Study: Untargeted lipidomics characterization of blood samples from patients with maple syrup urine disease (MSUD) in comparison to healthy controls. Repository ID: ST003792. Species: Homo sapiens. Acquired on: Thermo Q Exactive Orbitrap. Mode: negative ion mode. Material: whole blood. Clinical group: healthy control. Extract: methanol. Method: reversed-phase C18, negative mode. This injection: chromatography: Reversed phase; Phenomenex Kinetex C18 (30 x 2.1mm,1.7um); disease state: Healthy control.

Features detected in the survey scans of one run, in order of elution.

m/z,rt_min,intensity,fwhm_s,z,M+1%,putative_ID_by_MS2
930.7155,3.59,5.3e5,4,1,58,
938.7213,3.59,3.3e5,6,1,53,
811.6393,3.59,2.5e5,7,-,-,
729.6363,3.59,2.2e5,9,-,-,
694.6358,3.61,7.7e6,5,1,47,
720.6513,3.61,1.3e6,5,1,52,
697.6108,3.61,8.9e5,4,-,-,
973.7700,3.61,3.4e5,5,-,-,
983.7428,3.61,2.5e5,5,-,-,
708.6513,3.63,5.4e7,4,1,49,
684.6072,3.63,6.3e6,3,1,52,
711.6262,3.63,6.3e6,7,1,47,
648.6296,3.63,5.0e6,4,1,47,C42H82NO3-
734.6668,3.63,3.7e6,4,1,49,
666.6407,3.63,6.4e5,4,1,56,
738.6636,3.63,5.7e5,4,-,-,
809.6165,3.63,4.6e5,4,-,-,
737.6459,3.63,4.5e5,9,-,-,
960.8060,3.63,2.8e5,4,1,49,
674.6444,3.63,2.7e5,3,-,-,
904.8708,3.63,2.6e5,4,1,70,
929.7422,3.63,2.6e5,6,-,-,
790.6540,3.63,2.5e5,4,-,-,
974.8213,3.63,2.4e5,5,1,73,
692.6567,3.65,1.9e6,4,1,49,
723.5942,3.65,6.7e5,2,1,57,
890.7247,3.65,2.1e5,5,1,52,
722.6672,3.66,3.3e6,3,1,51,
713.6423,3.66,1.5e6,7,1,44,
932.7308,3.66,6.2e5,4,1,52,PC 42:0; C50H100NO8P [M+CH3COO]-
698.6199,3.66,5.4e5,6,1,58,
916.7374,3.66,4.0e5,3,1,53,
680.6565,3.66,3.1e5,4,-,-,
662.6449,3.66,3.0e5,3,-,-,
706.6720,3.66,2.8e5,3,-,-,
931.7609,3.67,7.8e5,3,1,52,
958.7431,3.67,2.9e5,4,1,55,
957.7762,3.67,2.8e5,4,-,-,
736.6831,3.69,5.1e6,3,1,51,
694.6723,3.69,3.6e6,4,1,50,
739.6581,3.69,7.9e5,3,1,48,
676.6611,3.69,4.5e5,3,1,45,
933.7762,3.70,4.1e5,3,1,65,
720.6881,3.70,3.1e5,3,-,-,
708.6880,3.71,5.0e5,3,1,50,
959.7922,3.71,2.4e5,4,-,-,
741.6755,3.71,2.2e5,5,1,45,
701.5947,3.73,1.5e6,13,-,-,
722.7038,3.74,2.7e5,3,1,47,
861.6748,3.79,2.3e5,3,1,76,
887.6903,3.79,4.3e5,3,1,73,
913.7065,3.81,6.3e5,3,1,83,
715.6106,3.81,4.5e5,12,1,56,
940.7247,3.81,3.4e5,4,-,-,
937.7508,3.81,3.0e5,3,1,58,
939.7196,3.82,2.9e5,4,-,-,
863.6910,3.82,2.5e5,3,1,64,
889.7065,3.83,1.0e6,3,1,66,
913.7505,3.83,7.2e5,3,1,60,
963.7663,3.83,2.3e5,3,1,76,
915.7204,3.84,9.0e5,3,1,89,
939.7663,3.84,5.9e5,3,1,66,
918.7258,3.84,2.5e5,2,-,-,
942.7402,3.85,4.2e5,3,1,58,
941.7316,3.86,3.3e5,6,-,-,
965.7816,3.86,3.0e5,3,1,66,
891.7223,3.88,1.2e6,3,1,63,
915.7662,3.88,1.2e6,3,1,62,
917.7321,3.88,8.6e5,5,-,-,
941.7812,3.88,8.3e5,3,1,67,
918.7409,3.88,8.2e5,3,-,-,
944.7539,3.89,2.7e5,4,1,64,
917.7813,3.90,1.1e6,3,1,65,
184.0971,3.90,3.3e5,66,-,-,
129.0544,3.90,3.2e5,17,-,-,
171.1017,3.90,3.1e5,64,-,-,
239.0775,3.90,2.3e5,14,-,-,
967.7968,3.90,2.3e5,3,1,68,
215.0920,3.90,2.3e5,13,-,-,
287.9944,3.90,2.2e5,60,-,-,
893.7378,3.92,1.2e6,3,1,62,
943.7967,3.92,7.6e5,3,1,65,
235.9735,3.92,5.1e5,67,-,-,
919.7516,3.93,9.3e5,3,1,87,
146.9648,3.93,3.2e5,11,-,-,
946.7718,3.93,3.0e5,3,1,60,
313.1648,3.94,2.6e5,61,-,-,
283.2643,3.96,4.8e6,66,1,20,
339.2001,3.96,3.5e6,64,1,21,C19H31O3S-
265.1480,3.96,5.6e5,63,-,-,
311.1689,3.97,5.5e6,63,1,18,C17H27O3S-
325.1845,3.97,5.4e6,63,1,20,C18H29O3S-
389.3096,3.97,3.9e6,54,1,25,
297.1531,3.97,1.8e6,63,1,17,C16H25O3S-
305.1976,3.97,6.2e5,71,-,-,
922.7730,3.97,3.6e5,3,1,72,
365.2187,3.97,3.1e5,64,-,-,
209.9486,4.08,2.8e5,46,-,-,
217.0028,4.72,1.4e6,5,1,6,
201.0250,4.73,1.7e6,4,1,11,
234.9758,4.73,1.1e6,6,1,6,
223.0200,4.74,3.0e5,3,1,7,
305.0236,4.74,2.8e5,4,1,9,
141.0157,4.75,3.4e6,8,1,5,
158.9745,4.75,8.8e5,70,-,-,
482.2548,4.79,2.2e5,4,2,53,
810.5300,4.84,5.0e5,6,1,49,
